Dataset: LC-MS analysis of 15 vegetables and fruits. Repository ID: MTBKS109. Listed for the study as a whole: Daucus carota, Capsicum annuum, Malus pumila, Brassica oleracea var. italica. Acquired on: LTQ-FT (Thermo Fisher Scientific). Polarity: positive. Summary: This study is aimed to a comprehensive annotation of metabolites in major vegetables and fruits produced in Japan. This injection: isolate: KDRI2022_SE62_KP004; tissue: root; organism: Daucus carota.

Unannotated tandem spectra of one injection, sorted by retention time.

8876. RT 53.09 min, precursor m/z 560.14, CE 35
m/z | INTENSITY
:--- | :---
169.03 | 4
349.04 | 100

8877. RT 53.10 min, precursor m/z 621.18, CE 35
m/z | INTENSITY
:--- | :---
246.90 | 8
311.16 | 20
321.03 | 75
329.09 | 31
353.05 | 32
405.11 | 9
427.25 | 13
430.25 | 6
444.60 | 11
445.24 | 48
479.09 | 54
483.27 | 9
491.80 | 7
497.12 | 40
529.07 | 16
536.00 | 9
554.35 | 6
555.91 | 10
557.24 | 6
585.07 | 8
602.54 | 7
603.15 | 100

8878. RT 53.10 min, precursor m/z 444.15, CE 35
m/z | INTENSITY
:--- | :---
151.01 | 5
173.06 | 7
178.98 | 15
188.91 | 41
191.06 | 16
200.90 | 6
203.01 | 65
220.98 | 27
230.92 | 13
233.17 | 4
245.11 | 46
248.07 | 4
266.04 | 8
269.10 | 22
287.09 | 63
305.07 | 20
373.09 | 15
390.95 | 100
409.00 | 13
426.15 | 14
427.01 | 47

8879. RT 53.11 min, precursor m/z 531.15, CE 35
m/z | INTENSITY
:--- | :---
177.09 | 15
235.10 | 10
339.26 | 7
348.79 | 5
350.36 | 4
390.90 | 5
401.48 | 5
473.42 | 5
481.38 | 7
487.50 | 4
513.15 | 100

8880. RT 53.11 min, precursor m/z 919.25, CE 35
m/z | INTENSITY
:--- | :---
287.05 | 100

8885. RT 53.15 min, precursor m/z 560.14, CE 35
m/z | INTENSITY
:--- | :---
162.93 | 3
168.93 | 4
348.98 | 100

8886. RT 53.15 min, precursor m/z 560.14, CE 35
m/z | INTENSITY
:--- | :---
168.98 | 4
348.97 | 100
349.99 | 30

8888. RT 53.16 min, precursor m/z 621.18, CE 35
m/z | INTENSITY
:--- | :---
177.03 | 9
246.93 | 14
277.12 | 5
293.23 | 8
311.15 | 40
320.99 | 36
329.16 | 12
353.16 | 36
385.25 | 11
426.97 | 13
445.10 | 75
479.00 | 45
497.03 | 38
510.83 | 6
529.08 | 12
556.29 | 5
557.92 | 5
576.91 | 6
580.35 | 8
585.11 | 7
602.58 | 50
603.23 | 100

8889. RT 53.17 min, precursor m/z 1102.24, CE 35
m/z | INTENSITY
:--- | :---
517.45 | 23
638.47 | 48
892.28 | 69
1016.58 | 100

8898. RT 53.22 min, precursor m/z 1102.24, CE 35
m/z | INTENSITY
:--- | :---
468.88 | 27
609.47 | 60
696.35 | 20
697.34 | 23
837.14 | 32
885.66 | 31
889.79 | 100
1016.24 | 24

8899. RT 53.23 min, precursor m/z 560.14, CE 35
m/z | INTENSITY
:--- | :---
348.93 | 100
350.10 | 16

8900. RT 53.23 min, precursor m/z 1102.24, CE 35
m/z | INTENSITY
:--- | :---
409.08 | 24
438.23 | 37
651.91 | 37
781.43 | 54
805.15 | 26
1059.46 | 38
1080.10 | 100

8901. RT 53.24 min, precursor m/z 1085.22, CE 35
m/z | INTENSITY
:--- | :---
326.20 | 19
467.28 | 4
480.85 | 31
615.03 | 7
1071.68 | 100
1073.89 | 10

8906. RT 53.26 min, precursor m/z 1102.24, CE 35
m/z | INTENSITY
:--- | :---
389.37 | 100
467.43 | 39
695.09 | 100

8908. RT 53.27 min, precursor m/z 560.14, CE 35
m/z | INTENSITY
:--- | :---
348.97 | 100
350.07 | 17

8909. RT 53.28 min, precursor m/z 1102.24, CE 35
m/z | INTENSITY
:--- | :---
1084.39 | 80
1087.80 | 100

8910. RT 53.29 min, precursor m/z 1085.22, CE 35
m/z | INTENSITY
:--- | :---
836.41 | 84
881.56 | 61
1024.27 | 100

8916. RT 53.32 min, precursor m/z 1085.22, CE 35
m/z | INTENSITY
:--- | :---
310.30 | 13
711.38 | 13
791.34 | 81
837.35 | 25
1041.38 | 100
1067.28 | 32

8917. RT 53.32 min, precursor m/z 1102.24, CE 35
m/z | INTENSITY
:--- | :---
697.86 | 36
791.50 | 17
957.62 | 45
1071.15 | 100

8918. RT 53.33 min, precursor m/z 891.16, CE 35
m/z | INTENSITY
:--- | :---
287.11 | 100
288.07 | 26
310.23 | 30
337.12 | 8
351.36 | 25
401.11 | 12
409.25 | 7
427.20 | 29
433.32 | 34
463.09 | 19
483.32 | 13
510.08 | 41
521.23 | 15
528.98 | 9
565.56 | 32
606.39 | 10
696.84 | 16
697.46 | 18
705.17 | 11
761.38 | 30

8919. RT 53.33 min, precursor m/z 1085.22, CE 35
m/z | INTENSITY
:--- | :---
467.22 | 90
1085.48 | 100

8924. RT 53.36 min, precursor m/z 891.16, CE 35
m/z | INTENSITY
:--- | :---
287.08 | 100
288.43 | 58
295.83 | 17
317.16 | 13
323.18 | 48
325.22 | 5
510.22 | 18
517.12 | 15
553.26 | 4
568.50 | 11
569.22 | 13
633.04 | 15
691.33 | 12
695.84 | 86
697.02 | 64
873.47 | 26

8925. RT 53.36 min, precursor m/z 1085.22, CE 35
m/z | INTENSITY
:--- | :---
837.35 | 100
892.03 | 87

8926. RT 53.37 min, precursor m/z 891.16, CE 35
m/z | INTENSITY
:--- | :---
259.08 | 26
287.17 | 14
288.18 | 37
289.28 | 95
290.12 | 44
351.24 | 24
392.19 | 12
507.25 | 15
517.10 | 26
525.91 | 18
542.46 | 7
697.53 | 100
698.39 | 29
712.44 | 35
763.56 | 24
817.57 | 18
871.05 | 27
891.19 | 52

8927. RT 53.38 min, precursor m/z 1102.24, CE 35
m/z | INTENSITY
:--- | :---
480.87 | 100
926.42 | 75

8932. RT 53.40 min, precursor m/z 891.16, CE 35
m/z | INTENSITY
:--- | :---
278.23 | 14
287.11 | 100
288.15 | 80
328.06 | 16
337.00 | 4
348.18 | 19
401.46 | 20
439.52 | 13
482.72 | 18
489.33 | 19
537.10 | 8
543.21 | 6
597.22 | 4
598.67 | 20
694.83 | 28
695.88 | 15
697.09 | 37
705.18 | 33
816.28 | 10
854.49 | 16
872.96 | 40

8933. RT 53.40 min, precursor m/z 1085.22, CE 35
m/z | INTENSITY
:--- | :---
448.04 | 16
792.35 | 17
1004.65 | 100
1041.21 | 36
1085.57 | 48

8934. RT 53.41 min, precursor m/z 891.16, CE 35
m/z | INTENSITY
:--- | :---
287.01 | 29
288.35 | 100
297.17 | 23
543.98 | 51
601.26 | 70
697.14 | 68
739.51 | 34
806.04 | 18

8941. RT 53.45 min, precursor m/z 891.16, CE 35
m/z | INTENSITY
:--- | :---
407.01 | 69
467.36 | 17
503.23 | 57
544.08 | 30
582.16 | 68
696.03 | 27
698.03 | 75
829.38 | 62
874.36 | 100

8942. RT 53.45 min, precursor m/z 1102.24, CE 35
m/z | INTENSITY
:--- | :---
502.39 | 27
827.42 | 36
843.30 | 31
940.95 | 41
991.92 | 16
1012.23 | 100

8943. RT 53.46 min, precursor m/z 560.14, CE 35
m/z | INTENSITY
:--- | :---
163.02 | 21
168.86 | 4
177.01 | 13
348.97 | 43
350.00 | 72
351.02 | 100
528.75 | 5
536.67 | 6
542.88 | 4

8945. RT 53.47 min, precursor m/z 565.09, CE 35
m/z | INTENSITY
:--- | :---
226.95 | 6
371.03 | 4
389.07 | 54
403.03 | 100

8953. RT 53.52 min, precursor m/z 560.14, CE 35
m/z | INTENSITY
:--- | :---
348.97 | 100

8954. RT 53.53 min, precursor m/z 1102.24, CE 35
m/z | INTENSITY
:--- | :---
742.50 | 100

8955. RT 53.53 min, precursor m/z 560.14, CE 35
m/z | INTENSITY
:--- | :---
162.91 | 14
163.95 | 4
168.89 | 3
177.07 | 10
349.01 | 47
350.01 | 85
351.06 | 100
528.85 | 6
544.11 | 7

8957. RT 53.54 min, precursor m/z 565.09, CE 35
m/z | INTENSITY
:--- | :---
227.03 | 7
371.10 | 4
389.04 | 58
403.09 | 100

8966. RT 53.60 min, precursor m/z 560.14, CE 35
m/z | INTENSITY
:--- | :---
168.99 | 4
348.98 | 100

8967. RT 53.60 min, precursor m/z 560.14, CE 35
m/z | INTENSITY
:--- | :---
162.98 | 17
168.98 | 5
177.00 | 6
285.04 | 3
349.00 | 39
350.05 | 68
351.05 | 100
544.17 | 8

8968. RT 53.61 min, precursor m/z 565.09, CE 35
m/z | INTENSITY
:--- | :---
227.02 | 6
370.97 | 5
389.05 | 60
403.12 | 100

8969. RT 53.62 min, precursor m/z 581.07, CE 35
m/z | INTENSITY
:--- | :---
287.04 | 100
386.83 | 5
405.14 | 10
419.08 | 16
562.44 | 4
563.34 | 5

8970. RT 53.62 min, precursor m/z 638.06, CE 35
m/z | INTENSITY
:--- | :---
249.10 | 5
371.53 | 3
459.26 | 3
471.31 | 3
524.29 | 4
547.82 | 3
592.25 | 22
596.11 | 19
596.76 | 100
597.42 | 18
618.23 | 6
621.24 | 5

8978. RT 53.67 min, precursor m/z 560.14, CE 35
m/z | INTENSITY
:--- | :---
348.98 | 100

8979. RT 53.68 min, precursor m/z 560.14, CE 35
m/z | INTENSITY
:--- | :---
163.00 | 3
348.98 | 100
350.06 | 53

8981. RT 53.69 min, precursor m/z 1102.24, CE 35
m/z | INTENSITY
:--- | :---
715.11 | 19
735.33 | 13
939.55 | 64
945.05 | 100
1027.54 | 25

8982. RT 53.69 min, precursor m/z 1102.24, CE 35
m/z | INTENSITY
:--- | :---
991.99 | 20
1015.12 | 16
1028.02 | 100

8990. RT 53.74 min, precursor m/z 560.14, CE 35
m/z | INTENSITY
:--- | :---
163.02 | 3
168.95 | 4
348.95 | 100
350.06 | 54
542.85 | 4

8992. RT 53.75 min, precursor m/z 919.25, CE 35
m/z | INTENSITY
:--- | :---
287.02 | 100

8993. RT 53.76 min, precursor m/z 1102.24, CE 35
m/z | INTENSITY
:--- | :---
608.90 | 7
871.72 | 20
1033.51 | 15
1040.90 | 100
1057.50 | 11

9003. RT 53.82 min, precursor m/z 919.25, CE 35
m/z | INTENSITY
:--- | :---
287.12 | 100

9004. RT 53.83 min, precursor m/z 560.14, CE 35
m/z | INTENSITY
:--- | :---
348.99 | 92
350.02 | 100
542.83 | 14

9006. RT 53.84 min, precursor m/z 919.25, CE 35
m/z | INTENSITY
:--- | :---
287.09 | 100
288.09 | 27

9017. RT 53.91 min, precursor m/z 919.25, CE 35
m/z | INTENSITY
:--- | :---
287.05 | 100

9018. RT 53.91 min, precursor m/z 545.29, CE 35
m/z | INTENSITY
:--- | :---
251.14 | 4
277.25 | 57
295.11 | 5
297.14 | 24
309.27 | 8
370.11 | 3
380.39 | 4
381.17 | 20
398.25 | 27
399.12 | 15
416.28 | 100
459.09 | 7
482.19 | 3
527.33 | 21

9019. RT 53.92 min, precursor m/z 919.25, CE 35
m/z | INTENSITY
:--- | :---
287.04 | 100
288.16 | 19

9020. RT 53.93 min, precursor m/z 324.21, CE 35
m/z | INTENSITY
:--- | :---
268.10 | 100

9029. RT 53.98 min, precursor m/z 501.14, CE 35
m/z | INTENSITY
:--- | :---
162.76 | 5
304.00 | 3
313.40 | 3
320.75 | 19
325.01 | 10
338.20 | 4
338.82 | 11
350.30 | 4
397.39 | 3
415.32 | 8
421.27 | 3
441.08 | 4
456.72 | 15
457.40 | 100
462.63 | 7
471.29 | 5
482.80 | 51
483.61 | 5

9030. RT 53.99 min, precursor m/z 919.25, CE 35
m/z | INTENSITY
:--- | :---
287.07 | 100
288.11 | 22

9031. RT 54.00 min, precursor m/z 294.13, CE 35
m/z | INTENSITY
:--- | :---
176.94 | 100

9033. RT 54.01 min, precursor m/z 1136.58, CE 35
m/z | INTENSITY
:--- | :---
503.44 | 19
633.19 | 11
655.52 | 16
865.11 | 11
930.01 | 21
944.04 | 17
980.75 | 79
1036.06 | 19
1088.03 | 100
1094.25 | 49
1134.93 | 36

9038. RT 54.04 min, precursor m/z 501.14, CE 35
m/z | INTENSITY
:--- | :---
162.91 | 9
254.11 | 4
302.99 | 7
319.98 | 4
320.77 | 14
324.52 | 6
325.17 | 7
339.02 | 12
369.15 | 3
380.30 | 3
457.26 | 100
457.89 | 5
482.66 | 5
483.28 | 13

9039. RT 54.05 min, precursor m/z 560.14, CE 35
m/z | INTENSITY
:--- | :---
168.82 | 3
348.95 | 100

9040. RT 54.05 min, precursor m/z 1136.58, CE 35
m/z | INTENSITY
:--- | :---
683.00 | 100
895.25 | 38
956.14 | 61
1088.55 | 65

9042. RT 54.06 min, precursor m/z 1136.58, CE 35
m/z | INTENSITY
:--- | :---
608.85 | 33
616.33 | 15
695.40 | 33
757.28 | 9
911.14 | 19
1044.35 | 49
1072.73 | 100
1096.40 | 22
1119.22 | 17
